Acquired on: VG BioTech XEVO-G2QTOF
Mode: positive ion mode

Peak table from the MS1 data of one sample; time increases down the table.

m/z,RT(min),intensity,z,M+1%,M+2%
135.945,0.06,6.0e2,-,-,-
118.943,0.08,3.6e2,-,-,-
182.986,0.09,4.9e2,-,-,-
281.051,0.09,3.8e2,-,-,-
145.930,0.10,3.6e2,-,-,-
182.990,0.12,5.7e2,-,-,-
182.983,0.13,5.3e2,-,-,-
159.970,0.13,4.4e2,-,-,-
163.941,0.13,6.2e2,-,-,-
186.956,0.14,8.2e2,-,-,-
128.954,0.14,5.9e2,1,11,-
143.960,0.15,4.7e2,-,-,-
184.985,0.15,3.5e2,-,-,-
163.941,0.15,5.3e2,-,-,-
182.985,0.16,6.1e2,-,-,-
113.963,0.16,4.8e2,-,-,-
113.964,0.18,7.0e2,-,-,-
184.984,0.19,3.4e2,-,-,-
184.987,0.19,3.4e2,-,-,-
135.945,0.20,7.3e2,-,-,-
281.053,0.21,3.5e2,-,-,-
159.965,0.22,4.1e2,-,-,-
221.086,0.22,3.7e2,-,-,-
159.972,0.23,4.0e2,-,-,-
128.949,0.24,5.3e2,1,10,-
135.943,0.25,5.5e2,-,-,-
159.970,0.25,3.4e2,-,-,-
186.955,0.26,6.3e2,-,-,-
117.936,0.26,3.7e2,-,-,-
182.984,0.27,5.4e2,-,-,-
143.959,0.28,4.6e2,-,-,-
186.957,0.29,8.5e2,-,-,-
159.968,0.29,3.7e2,-,-,-
128.951,0.30,8.0e2,-,-,-
163.940,0.30,4.8e2,-,-,-
186.957,0.33,9.5e2,-,-,-
184.985,0.33,3.9e2,-,-,-
159.969,0.33,4.1e2,-,-,-
182.988,0.35,5.4e2,-,-,-
130.966,0.35,5.0e2,-,-,-
